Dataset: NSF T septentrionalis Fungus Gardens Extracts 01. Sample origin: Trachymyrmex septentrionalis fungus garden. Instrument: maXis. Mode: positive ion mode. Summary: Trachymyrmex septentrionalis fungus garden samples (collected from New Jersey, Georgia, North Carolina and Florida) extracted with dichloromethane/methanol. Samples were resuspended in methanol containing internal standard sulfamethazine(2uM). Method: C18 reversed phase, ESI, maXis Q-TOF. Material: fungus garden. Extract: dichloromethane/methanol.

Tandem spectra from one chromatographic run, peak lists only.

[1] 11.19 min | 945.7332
246.1923[0.286]
279.2329[0.388]
282.2823[0.347]
339.2884[0.534]
461.3644[0.295]
477.3546[0.308]
491.3857[0.391]
501.3858[0.317]
531.4048[0.364]
597.4897[0.331]
599.5096[0.416]
604.5319[0.275]
613.4890[0.463]
615.5219[0.741]
629.4297[0.289]
630.4850[0.589]
669.2903[0.306]
743.5945[0.270]
825.6441[0.284]
827.6241[0.311]
829.6142[0.352]
850.5829[0.303]
861.6442[0.350]
879.7246[0.311]
941.7076[0.490]
942.7122[0.752]
943.5641[0.622]
943.7374[1.000]

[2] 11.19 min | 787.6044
187.1148[0.107]
203.1872[0.105]
209.1611[0.120]
225.0418[0.129]
233.2235[0.147]
235.1664[0.110]
245.2356[0.142]
265.1423[0.133]
318.2084[0.130]
327.2284[0.125]
351.1945[0.123]
359.3630[0.101]
469.1068[0.100]
491.3753[0.135]
492.3753[0.154]
493.2787[0.101]
493.3881[0.216]
505.3939[0.174]
508.3890[0.101]
530.4244[0.100]
616.4976[0.126]
728.5351[0.101]
783.6219[0.119]
784.6183[0.105]
785.5803[1.000]
785.7855[0.114]
786.0508[0.301]
787.5981[0.736]

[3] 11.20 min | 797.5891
220.0383[0.054]
229.0841[0.064]
261.1115[0.085]
272.1445[0.071]
283.2600[0.070]
320.2312[0.054]
321.0992[0.067]
336.1178[0.053]
350.1988[0.081]
352.1751[0.057]
405.2045[0.058]
422.2304[0.064]
479.3703[0.070]
481.3801[0.204]
493.3801[0.057]
501.3448[0.098]
515.3450[0.093]
517.3878[0.117]
520.3969[0.054]
619.5079[0.061]
639.4903[0.116]
640.5035[0.070]
726.5286[0.054]
730.5751[0.057]
769.5773[0.056]
795.5530[0.062]
795.6078[0.205]
797.5901[1.000]

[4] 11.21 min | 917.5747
495.3996[0.170]
531.2343[0.211]
552.2676[0.179]
575.3983[0.170]
587.4626[0.170]
591.2787[0.193]
607.2687[0.284]
608.2585[0.202]
639.2785[0.995]
640.2876[0.523]
641.2881[0.601]
642.3007[0.183]
673.3010[0.194]
677.3012[0.166]
679.3162[0.196]
691.3137[0.350]
799.5499[0.243]
811.5961[0.178]
885.5533[0.537]
886.5449[0.448]
887.5401[0.206]
902.5406[0.159]
903.5515[0.354]
904.5789[0.223]
913.7448[0.510]
914.7456[1.000]
915.7326[0.380]
917.5761[0.889]

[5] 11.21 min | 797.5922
215.1751[0.071]
223.0892[0.057]
227.1210[0.086]
233.2244[0.075]
261.1619[0.068]
266.2476[0.081]
283.2573[0.058]
300.1630[0.072]
307.1145[0.148]
319.2224[0.057]
319.2691[0.094]
439.3377[0.087]
463.3780[0.101]
480.3875[0.063]
495.3643[0.096]
498.3613[0.066]
499.3407[0.076]
501.3608[0.064]
505.2575[0.063]
505.3994[0.064]
561.4501[0.058]
625.4609[0.058]
625.5020[0.064]
639.4880[0.057]
759.6212[0.056]
795.5900[0.118]
795.6731[0.060]
797.5876[1.000]

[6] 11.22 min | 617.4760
206.0834[0.099]
219.1676[0.091]
223.0936[0.083]
235.0960[0.073]
245.1541[0.087]
279.2276[0.070]
309.2404[0.087]
321.2363[0.060]
333.1964[0.058]
333.2413[0.268]
334.2395[0.060]
335.2542[0.087]
363.1828[0.066]
366.1609[0.075]
395.0984[0.086]
435.3740[0.062]
453.3544[0.066]
459.3910[0.073]
505.3394[0.095]
514.4047[0.074]
559.4598[0.075]
572.5270[0.057]
581.4498[0.121]
596.4407[0.090]
600.4872[0.067]
614.4755[0.064]
615.4940[1.000]
617.4835[0.622]

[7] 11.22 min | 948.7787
371.3081[0.364]
447.3420[0.378]
489.3522[0.625]
599.5037[0.791]
602.5107[0.392]
615.5037[0.658]
617.5060[0.747]
623.2844[0.703]
653.4678[0.622]
678.2972[0.531]
680.3942[0.442]
709.5021[0.383]
798.5842[0.380]
809.6206[0.458]
818.5687[0.405]
820.5820[0.430]
821.5926[0.497]
823.5981[0.825]
859.5826[0.508]
863.6354[1.000]
879.7429[0.561]
880.7621[0.342]
929.6828[0.453]
933.7149[0.566]
935.7230[0.339]
945.6575[0.658]
945.7213[0.558]
946.7210[0.805]

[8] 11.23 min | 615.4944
183.1348[0.111]
223.0914[0.155]
235.1265[0.109]
236.0635[0.146]
236.1681[0.150]
281.1799[0.274]
286.9888[0.139]
299.1198[0.109]
300.1913[0.130]
321.2222[0.172]
331.2231[0.387]
333.2361[1.000]
335.2159[0.141]
336.2297[0.164]
345.9733[0.124]
347.1746[0.102]
357.0646[0.179]
357.1529[0.190]
505.3477[0.294]
507.4043[0.179]
553.2338[0.091]
581.4555[0.115]
612.4073[0.126]
613.3634[0.164]
613.4911[0.195]
613.5504[0.162]
613.5988[0.113]
615.4926[0.730]

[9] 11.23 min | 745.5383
233.1823[0.140]
263.1306[0.228]
299.0603[0.148]
321.1309[0.134]
335.0805[0.132]
337.2731[0.131]
377.3335[0.180]
378.3305[0.151]
433.3053[0.655]
434.3154[0.374]
463.2300[0.128]
467.3717[0.128]
510.3248[0.155]
519.3407[0.134]
550.4656[0.126]
572.4770[0.151]
657.4466[0.481]
658.4531[0.123]
671.4849[0.135]
685.4848[0.166]
706.5549[0.131]
741.5079[0.134]
741.6097[0.260]
741.9815[0.134]
742.4971[0.163]
743.4429[0.146]
743.5593[0.438]
745.5356[1.000]

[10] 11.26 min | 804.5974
229.1409[0.073]
238.1356[0.029]
251.2368[0.030]
292.2270[0.030]
335.2166[0.031]
433.3278[0.044]
455.3491[0.031]
477.2951[0.034]
484.2915[0.039]
491.3715[0.032]
493.3944[0.094]
505.3465[0.049]
522.3862[0.035]
538.4103[0.030]
545.3618[0.034]
616.5052[0.068]
633.4697[0.036]
647.5012[0.032]
649.4896[0.044]
692.4473[0.044]
692.4827[0.030]
693.4614[0.040]
789.6095[0.036]
800.6248[0.032]
800.6834[0.040]
801.6212[0.082]
802.6136[0.049]
804.5984[1.000]

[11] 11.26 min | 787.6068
183.1369[0.053]
203.1819[0.055]
211.0743[0.070]
215.1806[0.061]
243.2054[0.050]
251.2329[0.059]
327.1158[0.073]
405.3343[0.049]
482.3305[0.071]
489.3448[0.140]
490.3828[0.052]
493.3735[0.099]
495.3869[0.065]
503.3624[0.083]
509.3719[0.076]
529.3699[0.049]
531.3620[0.069]
532.3585[0.066]
613.4961[0.062]
615.4887[0.049]
729.5967[0.060]
771.6142[0.060]
783.4604[0.051]
784.6129[0.274]
785.5925[0.666]
785.6589[0.088]
786.0573[0.051]
787.6046[1.000]

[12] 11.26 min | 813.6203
333.1993[0.068]
337.2732[0.070]
351.2470[0.056]
377.1941[0.070]
393.2863[0.056]
407.3173[0.061]
480.3215[0.051]
494.4016[0.106]
496.4073[0.100]
516.4211[0.052]
517.3819[0.070]
531.3640[0.185]
535.2707[0.050]
561.3961[0.051]
574.3721[0.050]
601.5200[0.072]
602.5274[0.061]
641.5012[0.062]
642.5154[0.092]
675.4539[0.053]
729.5426[0.064]
741.5981[0.053]
744.5838[0.071]
757.5884[0.052]
809.5948[0.133]
810.5947[0.064]
811.6027[0.560]
813.6208[1.000]

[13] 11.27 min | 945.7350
189.1313[0.147]
281.1308[0.196]
461.3557[0.276]
492.3783[0.182]
520.3636[0.160]
532.3960[0.139]
533.3840[0.152]
611.4773[0.152]
613.4842[0.194]
631.4656[0.151]
648.4836[0.174]
649.4377[0.170]
697.5046[0.165]
817.5635[0.178]
819.5953[0.172]
836.5991[0.213]
859.6060[0.222]
860.6176[0.237]
861.6469[0.221]
895.7379[0.140]
901.6583[0.142]
902.6476[0.145]
929.6806[0.375]
930.6810[0.142]
941.7158[0.154]
942.7608[0.162]
943.7215[0.480]
945.7325[1.000]

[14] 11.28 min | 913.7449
165.0874[0.097]
240.1678[0.110]
277.2248[0.159]
321.2335[0.125]
337.2331[0.110]
446.2348[0.095]
502.4022[0.097]
563.2435[0.124]
579.2756[0.122]
589.2501[0.139]
606.2535[0.113]
608.2700[0.084]
617.5193[0.103]
633.2314[0.117]
639.2814[0.302]
783.6436[0.090]
799.6775[0.097]
843.6904[0.085]
857.5980[0.087]
879.5272[0.085]
885.5469[0.295]
886.5529[0.116]
909.7053[0.095]
909.7494[0.124]
910.5802[0.101]
910.7390[0.091]
911.7229[0.718]
913.7518[1.000]

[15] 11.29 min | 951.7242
259.2080[0.130]
307.2447[0.147]
335.2143[0.144]
487.3733[0.149]
616.5067[0.133]
617.5154[0.155]
669.4721[0.245]
679.3936[0.235]
781.5831[0.181]
811.6329[0.162]
819.5775[0.130]
821.6311[0.160]
822.5822[0.194]
823.6097[0.221]
826.6201[0.152]
859.5930[0.127]
861.6328[0.222]
863.6336[0.487]
929.6735[0.176]
930.6801[0.170]
933.7164[0.304]
934.7182[0.175]
935.7599[0.134]
947.6873[0.280]
947.7762[0.152]
948.6982[0.198]
949.7097[0.606]
951.7178[1.000]

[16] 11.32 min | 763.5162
235.1639[0.144]
237.2189[0.101]
239.2453[0.174]
289.2228[0.126]
339.2840[0.174]
407.3390[0.108]
495.2659[0.268]
506.3595[0.094]
507.3741[0.200]
535.4312[0.153]
551.3334[0.212]
552.2855[0.144]
596.4198[0.106]
608.2355[0.167]
608.3992[0.189]
648.2922[0.110]
649.2795[0.124]
663.4409[0.218]
664.3234[1.000]
665.3147[0.385]
666.3278[0.189]
682.3460[0.108]
684.0845[0.189]
696.3234[0.241]
719.3644[0.164]
745.6198[0.088]
759.5926[0.122]
759.6261[0.113]

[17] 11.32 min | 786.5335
319.2318[0.043]
467.3717[0.063]
489.3648[0.061]
495.2636[0.279]
496.2675[0.206]
497.2736[0.046]
530.3757[0.047]
551.3303[1.000]
552.3317[0.434]
553.3391[0.155]
554.3371[0.111]
607.3907[0.878]
607.4987[0.042]
608.3958[0.349]
609.3954[0.209]
613.4795[0.048]
615.4871[0.043]
626.5228[0.040]
663.4549[0.445]
664.4522[0.208]
782.6319[0.059]
783.6086[0.058]
784.6089[0.040]

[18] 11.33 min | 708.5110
394.3466[0.046]
439.2017[0.088]
495.2653[0.476]
495.3352[0.075]
496.2766[0.174]
497.2652[0.041]
551.3267[1.000]
552.3250[0.588]
552.4067[0.042]
553.3322[0.128]
607.3926[0.995]
608.3921[0.548]
609.4078[0.072]
647.4213[0.127]
648.2785[0.040]
663.4602[0.423]
663.6870[0.047]
664.4600[0.129]
665.4568[0.047]
687.4308[0.135]
688.4656[0.078]
692.4435[0.054]
703.3748[0.051]

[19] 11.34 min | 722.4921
439.1999[0.086]
495.2655[0.553]
496.2713[0.167]
551.3273[1.000]
552.3297[0.372]
553.3380[0.049]
607.3911[0.820]
608.3921[0.335]
609.3981[0.079]
663.4501[0.210]
664.4486[0.140]
685.4348[0.394]

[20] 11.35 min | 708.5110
260.2473[0.041]
383.1335[0.055]
411.3486[0.042]
439.2097[0.080]
495.2668[0.703]
496.2699[0.125]
551.3276[1.000]
552.3398[0.297]
553.3380[0.077]
607.3886[0.615]
608.2486[0.043]
608.3975[0.399]
609.3908[0.041]
647.4147[0.130]
663.4598[0.235]
664.4547[0.152]
665.4532[0.045]
687.4404[0.047]
688.4471[0.070]
689.5339[0.040]
706.4791[0.059]

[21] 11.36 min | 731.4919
207.0961[0.111]
309.2838[0.135]
414.3417[0.069]
440.2140[0.095]
451.3319[0.065]
491.3728[0.065]
551.3221[0.338]
551.3538[0.220]
552.3387[0.082]
607.3928[0.312]
647.4229[0.131]
660.5306[0.092]
663.4573[0.117]
664.3257[0.144]
665.4813[0.071]
686.4408[0.680]
687.4430[1.000]
687.9262[0.078]
688.4554[0.335]
691.4108[0.073]
692.4052[0.088]
692.9153[0.123]
696.2908[0.085]
720.3816[0.168]
721.4124[0.075]
726.3707[0.080]
727.9814[0.088]
728.4769[0.073]

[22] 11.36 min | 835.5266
173.0815[0.378]
174.0779[0.105]
221.0788[0.106]
227.1947[0.116]
266.9979[0.128]
281.0523[0.140]
285.0057[0.127]
298.0798[0.132]
299.0599[0.393]
300.0628[0.112]
304.0251[0.132]
341.0299[0.123]
355.0685[1.000]
356.0719[0.395]
357.0657[0.349]
359.0290[0.553]
360.0321[0.119]
371.1043[0.360]
373.0827[0.278]
375.1883[0.109]
421.3511[0.114]
429.0853[0.215]
493.3828[0.114]
552.3332[0.148]
663.4745[0.140]
685.4329[0.206]
832.6366[0.112]
833.6320[0.145]

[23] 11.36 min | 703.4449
175.1304[0.086]
255.1514[0.088]
281.2127[0.134]
322.1555[0.050]
323.1774[0.103]
341.0418[0.128]
350.1586[0.178]
357.2851[0.086]
444.2104[0.108]
495.2864[0.165]
535.3856[0.067]
551.3259[0.133]
561.4918[0.107]
592.3766[0.089]
607.3969[0.091]
610.7374[0.046]
635.4154[0.088]
685.4387[1.000]
685.5306[0.142]
686.4503[0.214]
687.1144[0.053]
687.4521[0.121]
700.5670[0.080]
700.6749[0.088]
701.4103[0.242]

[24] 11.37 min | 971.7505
265.1387[0.089]
309.1270[0.173]
353.1604[0.111]
361.2676[0.092]
487.3741[0.181]
504.3376[0.083]
545.3638[0.089]
559.3912[0.117]
575.3895[0.194]
576.3945[0.093]
647.4789[0.084]
671.4917[0.089]
678.4678[0.100]
687.4811[0.101]
689.4955[0.116]
701.4901[0.125]
768.6117[0.132]
781.5937[0.087]
799.5950[0.124]
800.6151[0.163]
829.6356[0.091]
842.6208[0.094]
843.6328[0.108]
953.7292[0.083]
967.7162[0.091]
968.7272[0.130]
969.7332[0.311]
971.7552[1.000]

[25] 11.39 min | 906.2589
221.0858[0.146]
225.0417[0.181]
239.0922[0.355]
240.0936[0.087]
245.0989[0.077]
281.0519[0.168]
285.0114[0.127]
299.0610[0.615]
313.1140[0.113]
341.0210[0.220]
355.0696[1.000]
356.0692[0.385]
357.0677[0.222]
359.0264[0.743]
360.0268[0.152]
361.0329[0.064]
400.9799[0.073]
415.0328[0.191]
416.0352[0.082]
429.0889[0.750]
430.0872[0.170]
431.0836[0.215]
489.0541[0.187]
675.3210[0.143]
885.5491[0.073]
903.5659[0.214]
904.5638[0.122]
904.6166[0.193]

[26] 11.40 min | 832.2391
221.0845[0.104]
225.0433[0.141]
239.0940[0.252]
241.0919[0.049]
281.0511[0.248]
285.0136[0.062]
286.0112[0.052]
299.0614[0.459]
300.0605[0.081]
301.0560[0.061]
341.0275[0.106]
344.9777[0.066]
355.0690[1.000]
356.0717[0.219]
357.0633[0.162]
359.0300[0.331]
360.0321[0.117]
361.0197[0.051]
373.0816[0.065]
400.9812[0.091]
401.9810[0.055]
415.0366[0.236]
416.0398[0.135]
417.0385[0.068]
429.0866[0.125]
430.0866[0.047]
829.6139[0.221]
830.6210[0.056]

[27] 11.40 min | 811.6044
193.1118[0.034]
259.2087[0.029]
319.2243[0.086]
340.2886[0.031]
367.1525[0.031]
371.2414[0.027]
409.2934[0.027]
423.3836[0.042]
437.3059[0.027]
468.2823[0.028]
480.2957[0.033]
485.3568[0.029]
493.3880[0.062]
508.3638[0.025]
509.3836[0.031]
511.3747[0.029]
515.3701[0.080]
529.3502[0.103]
530.3645[0.038]
639.4900[0.048]
640.4869[0.080]
641.4791[0.031]
697.3138[0.028]
727.4675[0.026]
767.5807[0.038]
807.5766[0.042]
809.6025[0.079]
811.6086[1.000]

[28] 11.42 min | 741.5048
175.1373[0.024]
197.1270[0.031]
259.2422[0.021]
260.2442[0.062]
282.2817[0.021]
321.3041[0.031]
330.2603[0.021]
353.3020[0.030]
374.3289[0.024]
375.3002[0.021]
375.3702[0.027]
385.3696[0.031]
386.3407[0.027]
413.3563[0.027]
434.3294[0.033]
469.3295[0.025]
483.3575[0.026]
491.3806[0.028]
559.5176[0.024]
673.5515[0.023]
681.6399[0.022]
686.4513[0.036]
699.6183[0.024]
737.5894[0.069]
738.5182[0.024]
738.6033[0.072]
739.5660[0.053]
741.5045[1.000]

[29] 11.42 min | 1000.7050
266.9982[0.075]
279.2354[0.076]
337.1234[0.120]
338.1208[0.094]
347.1741[0.075]
355.0874[0.114]
377.1314[0.084]
379.1383[0.092]
395.1291[0.076]
433.2247[0.069]
435.1951[0.075]
489.3333[0.088]
499.1837[0.098]
507.3853[0.074]
661.4672[0.091]
675.9598[0.071]
701.4717[0.070]
709.5073[0.076]
715.5047[0.082]
909.6755[0.098]
913.6627[0.095]
939.7699[0.099]
940.7625[0.207]
945.7384[0.072]
996.7579[0.096]
997.7148[0.082]
998.7401[0.140]
1000.7141[1.000]

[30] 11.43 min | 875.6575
215.1199[0.031]
217.1068[0.155]
221.0848[0.037]
251.0829[0.031]
285.1057[0.029]
287.1373[0.036]
295.0775[0.057]
296.0776[0.042]
300.0665[0.042]
315.2784[0.029]
318.2189[0.029]
438.3189[0.042]
464.2580[0.036]
503.2559[0.038]
537.3452[0.033]
563.3065[0.038]
598.4951[0.030]
729.0646[0.035]
735.4431[0.042]
763.5420[0.052]
771.6234[0.041]
819.6064[0.034]
871.6630[0.093]
872.5732[0.079]
872.6695[0.044]
873.5411[0.032]
873.6385[0.198]
875.6525[1.000]

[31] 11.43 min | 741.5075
187.1396[0.033]
227.1845[0.026]
245.1183[0.031]
259.2477[0.029]
267.2201[0.039]
269.1924[0.034]
300.1960[0.028]
309.1320[0.047]
310.1315[0.030]
339.1190[0.025]
362.2420[0.035]
385.3192[0.036]
405.2897[0.029]
467.4247[0.031]
471.3600[0.035]
478.4143[0.024]
482.3835[0.030]
552.5231[0.034]
615.4014[0.028]
616.4098[0.030]
660.4695[0.024]
671.5422[0.045]
672.5441[0.030]
693.6068[0.023]
723.6630[0.028]
738.5977[0.072]
739.0366[0.033]
741.5041[1.000]

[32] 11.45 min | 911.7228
221.0835[0.175]
225.0434[0.315]
239.0962[0.738]
240.0955[0.295]
241.1003[0.184]
281.0499[0.205]
283.0493[0.225]
285.0091[0.244]
299.0609[0.593]
301.0549[0.276]
341.0244[0.267]
342.0179[0.190]
343.0149[0.244]
355.0709[0.902]
356.0700[0.800]
357.0675[0.766]
359.0295[0.671]
360.0309[0.440]
361.0294[0.284]
376.0761[0.229]
390.1475[0.182]
429.0875[0.561]
430.0869[0.472]
431.0864[0.765]
432.0906[0.172]
491.0502[0.169]
909.7180[0.403]
911.7226[1.000]

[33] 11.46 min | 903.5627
221.0833[0.186]
225.0426[0.195]
239.0939[0.324]
240.0942[0.098]
281.0513[0.217]
299.0619[0.425]
341.0171[0.344]
355.0703[1.000]
356.0729[0.164]
359.0284[0.454]
415.0392[0.239]
429.0891[0.691]
430.0872[0.206]
538.2577[0.161]
563.2276[0.292]
564.2292[0.106]
565.2450[0.185]
607.2485[0.115]
622.2407[0.226]
623.2504[0.567]
624.2549[0.190]
625.2649[0.674]
626.2685[0.279]
661.2996[0.127]
885.5522[0.290]
886.5632[0.145]
901.5485[0.225]
903.5609[0.591]

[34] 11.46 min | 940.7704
181.0973[0.123]
313.2651[0.202]
365.1836[0.115]
377.2678[0.114]
493.4083[0.120]
575.5129[0.342]
576.5136[0.141]
577.5123[0.115]
599.4970[0.318]
600.4966[0.133]
615.4976[0.118]
616.4975[0.222]
631.2592[0.114]
641.5230[0.167]
643.4549[0.120]
647.4743[0.132]
647.5114[0.133]
658.5267[0.109]
661.4661[0.333]
742.6018[0.111]
815.6003[0.607]
854.6171[0.128]
855.7388[0.219]
856.7798[0.139]
937.5906[0.178]
937.7391[1.000]
938.7424[0.694]
940.7656[0.972]

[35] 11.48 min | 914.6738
227.0204[0.091]
251.2370[0.082]
281.0502[0.146]
295.1099[0.100]
299.0577[0.187]
307.1344[0.076]
309.0956[0.076]
342.0243[0.085]
347.1688[0.067]
363.0315[0.112]
373.1542[0.078]
377.2385[0.069]
390.1521[0.067]
402.1852[0.112]
431.0915[0.138]
448.1937[0.069]
482.2501[0.072]
554.0353[0.108]
557.2238[0.184]
559.2202[0.071]
584.2560[0.084]
633.2267[0.085]
910.7420[0.132]
911.7245[0.489]
912.2319[0.110]
912.6653[0.162]
912.7322[0.461]
914.6675[1.000]

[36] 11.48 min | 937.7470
213.0544[0.068]
272.1935[0.076]
401.2640[0.067]
425.3362[0.073]
491.3765[0.068]
492.2520[0.065]
527.4611[0.075]
552.2346[0.157]
575.5155[0.086]
579.2758[0.105]
579.3467[0.073]
599.5082[0.262]
600.5148[0.096]
615.4944[0.146]
626.2971[0.080]
638.2600[0.090]
639.5015[0.104]
655.4704[0.091]
717.5032[0.073]
853.6240[0.084]
855.7437[0.145]
881.7328[0.080]
889.5563[0.072]
933.7053[0.126]
934.6920[0.139]
935.5695[0.136]
935.7258[0.593]
937.7435[1.000]

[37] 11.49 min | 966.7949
282.1242[0.142]
311.2716[0.126]
336.1979[0.141]
390.1554[0.131]
406.1425[0.173]
491.3765[0.144]
493.3884[0.146]
509.3949[0.135]
545.3819[0.125]
599.5096[0.415]
601.5125[0.474]
601.5549[0.137]
603.4160[0.143]
653.4223[0.142]
669.4616[0.153]
687.4792[0.371]
709.4793[0.184]
765.5289[0.151]
821.5916[0.183]
823.6003[0.312]
837.5842[0.525]
838.5984[0.149]
839.5974[0.210]
841.6179[1.000]
867.6295[0.127]
881.7475[0.190]
882.7658[0.179]
889.7116[0.249]

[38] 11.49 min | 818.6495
244.1304[0.069]
270.1302[0.047]
275.2002[0.046]
307.1343[0.063]
327.2211[0.052]
336.2201[0.060]
367.2476[0.054]
392.2766[0.070]
420.3557[0.048]
437.2649[0.052]
504.4013[0.051]
550.3976[0.048]
552.4231[0.055]
601.5176[0.052]
642.5218[0.060]
661.5270[0.076]
662.5356[0.060]
664.5529[0.048]
705.4656[0.066]
706.5182[0.099]
707.4698[0.067]
707.5411[0.064]
759.6190[0.053]
760.6268[0.058]
815.0784[0.052]
815.6096[0.100]
816.5970[0.052]
818.6439[1.000]

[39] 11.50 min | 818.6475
263.2307[0.039]
324.1437[0.095]
349.1977[0.044]
363.2330[0.053]
367.1609[0.042]
371.1922[0.046]
464.2905[0.044]
492.3672[0.056]
495.3532[0.045]
518.3926[0.041]
532.3954[0.046]
548.3787[0.045]
550.4078[0.076]
563.4004[0.046]
579.5359[0.041]
594.4025[0.059]
596.3528[0.041]
661.5122[0.063]
662.5263[0.041]
663.5299[0.047]
663.5731[0.039]
682.4625[0.044]
706.5192[0.197]
707.5232[0.052]
814.5514[0.044]
814.6219[0.055]
816.6025[0.060]
818.6595[1.000]

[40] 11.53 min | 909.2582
221.0819[0.184]
225.0433[0.359]
239.0943[0.464]
240.1002[0.162]
281.0496[0.202]
285.0094[0.129]
299.0614[0.669]
300.0620[0.246]
301.0627[0.165]
341.0168[0.270]
355.0697[1.000]
356.0712[0.491]
357.0722[0.350]
359.0278[0.613]
360.0263[0.106]
361.0314[0.115]
362.0269[0.088]
390.1622[0.102]
408.1673[0.090]
415.0365[0.165]
416.0371[0.177]
429.0894[0.580]
430.0913[0.325]
431.0899[0.185]
615.4967[0.120]
626.2655[0.094]
627.2763[0.130]
905.6035[0.091]

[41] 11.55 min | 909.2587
221.0841[0.235]
225.0418[0.303]
239.0940[0.451]
240.0982[0.147]
241.0928[0.147]
285.0096[0.150]
295.1019[0.161]
299.0619[0.607]
300.0602[0.147]
341.0197[0.225]
342.0171[0.125]
355.0691[1.000]
356.0703[0.468]
357.0700[0.338]
359.0306[0.664]
360.0257[0.291]
390.1519[0.196]
408.1641[0.137]
415.0404[0.162]
418.9958[0.181]
429.0882[0.747]
430.0911[0.445]
431.0934[0.268]
475.9981[0.126]
626.2626[0.185]
905.5748[0.136]
905.6327[0.184]
907.7114[0.122]

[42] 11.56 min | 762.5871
237.1348[0.058]
241.0946[0.034]
290.2017[0.033]
380.2061[0.029]
464.3361[0.037]
493.3193[0.028]
494.3360[0.039]
495.3533[0.034]
538.3516[0.035]
545.4058[0.035]
549.9023[0.028]
550.4152[0.029]
590.5204[0.029]
604.4548[0.053]
606.4758[0.131]
607.4686[0.048]
641.5143[0.038]
650.4614[0.094]
651.4644[0.110]
694.6030[0.039]
695.2613[0.036]
706.6234[0.049]
707.6310[0.047]
758.5483[0.033]
759.5479[0.049]
759.5728[0.052]
760.5927[0.056]
762.5925[1.000]

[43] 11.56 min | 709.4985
217.1906[0.072]
229.2117[0.083]
338.2650[0.060]
376.8056[0.041]
495.2655[0.056]
511.4010[0.048]
516.4777[0.041]
552.3421[0.050]
597.4868[0.047]
601.5153[0.044]
607.4138[0.080]
641.5108[1.000]
642.5176[0.598]
642.5705[0.092]
643.5097[0.053]
693.5085[0.059]
705.6171[0.065]
706.6223[0.088]
706.6713[0.048]
707.3825[0.058]
707.5271[0.068]
707.5711[0.043]
707.6251[0.139]

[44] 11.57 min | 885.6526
201.1211[0.075]
215.1569[0.072]
295.1208[0.056]
303.2740[0.052]
303.3139[0.061]
333.2088[0.056]
335.1210[0.060]
379.2176[0.069]
389.2124[0.056]
431.1519[0.049]
521.3392[0.069]
525.4623[0.060]
544.4862[0.099]
548.2312[0.058]
552.4083[0.058]
591.2648[0.080]
607.2621[0.065]
608.2477[0.060]
609.2728[0.210]
610.2671[0.050]
812.6097[0.065]
818.6306[0.061]
881.7057[0.061]
882.7649[0.069]
883.5593[0.071]
883.6837[0.093]
883.7412[0.068]
885.6558[1.000]

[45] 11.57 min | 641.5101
309.2520[0.162]
309.2734[0.256]
311.9150[0.063]
402.3314[0.110]
418.4133[0.207]
429.0141[0.130]
483.3754[0.172]
503.3130[0.059]
585.4773[0.158]
590.3852[0.195]
623.5576[0.095]
633.2598[0.071]
639.3665[0.105]
641.5154[1.000]

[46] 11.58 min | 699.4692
233.1722[0.120]
281.0569[0.160]
352.2435[0.045]
355.0689[0.113]
362.1676[0.120]
389.1140[0.157]
408.3067[0.097]
449.4815[0.135]
461.3688[0.080]
527.4773[0.087]
533.4160[0.073]
583.4763[0.097]
632.6046[0.083]
641.5110[1.000]
642.5222[0.488]
643.0715[0.055]
643.5179[0.095]
644.5331[0.128]
696.6409[0.092]
697.4202[0.112]
697.6356[0.053]

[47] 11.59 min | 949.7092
463.3629[0.131]
502.3549[0.145]
615.5004[0.248]
637.4860[0.189]
685.4651[0.357]
686.4720[0.158]
687.4820[0.172]
696.4916[0.146]
697.4879[0.184]
701.4361[0.149]
702.4568[0.177]
765.5685[0.174]
797.5958[0.407]
798.5986[0.286]
815.5938[0.842]
816.6082[0.702]
820.6063[0.237]
821.6306[0.151]
859.6020[0.129]
861.6218[0.788]
862.6074[0.247]
863.6243[0.135]
931.7062[0.275]
932.7037[0.199]
945.7310[0.153]
946.7308[0.202]
947.7108[0.385]
949.7059[1.000]

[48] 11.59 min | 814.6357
201.0511[0.299]
217.1885[0.391]
227.1360[0.265]
237.1804[0.279]
241.0661[0.282]
251.0837[0.405]
267.0864[0.483]
277.0710[0.272]
293.0688[0.456]
295.0818[0.908]
313.0889[0.745]
323.1423[0.286]
352.1496[0.272]
369.1562[1.000]
407.3264[0.449]
425.2297[0.296]
436.2763[0.262]
462.2537[0.316]
521.3753[0.310]
550.4344[0.272]
561.3651[0.286]
660.5776[0.347]
662.5337[0.262]
705.4650[0.272]
706.5219[0.578]
769.5771[0.316]
811.6100[0.735]
812.6193[0.915]

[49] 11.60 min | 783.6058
184.0798[0.184]
202.0832[0.109]
207.0950[0.179]
247.2367[0.162]
339.2304[0.144]
354.2578[0.108]
391.2652[0.193]
401.3340[0.128]
409.2523[0.104]
416.1620[0.150]
418.2778[0.124]
479.3769[0.128]
490.3951[0.128]
501.3036[0.173]
501.3663[0.146]
502.3661[0.168]
509.3717[0.137]
529.3575[0.131]
531.3948[0.119]
557.4092[0.104]
595.4301[0.139]
610.4661[0.130]
626.5178[0.104]
632.4208[0.173]
653.4631[0.131]
708.6437[0.120]
781.7509[0.131]
783.6057[1.000]

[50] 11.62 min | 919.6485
283.1159[0.048]
311.1122[0.091]
312.1087[0.087]
362.1586[0.054]
380.1743[0.046]
504.2574[0.068]
505.2624[0.066]
575.4120[0.064]
578.2913[0.121]
579.2936[0.075]
591.2513[0.093]
595.4785[0.051]
604.2609[0.048]
622.2801[0.161]
623.2827[0.101]
635.2913[0.061]
641.2827[0.072]
651.2818[0.063]
746.5195[0.066]
857.6124[0.069]
858.6349[0.049]
860.6157[0.068]
901.5433[0.089]
903.5516[0.055]
915.6557[0.083]
917.6377[0.219]
917.7439[0.046]
919.6486[1.000]

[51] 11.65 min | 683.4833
221.0936[0.121]
252.2719[0.111]
254.2886[0.105]
264.2648[0.118]
266.2780[0.169]
270.2269[0.115]
277.2291[0.129]
282.2718[0.118]
289.1985[0.147]
300.3087[0.121]
310.2867[0.152]
345.0153[0.121]
347.2740[0.115]
359.2520[0.105]
426.3887[0.118]
495.2608[0.180]
551.3362[0.183]
552.3555[0.185]
582.4152[0.156]
607.3822[0.115]
615.4964[1.000]
648.6398[0.193]
666.6384[0.280]
667.6620[0.108]
679.6898[0.121]
680.7791[0.129]
681.6272[0.121]
681.7154[0.128]
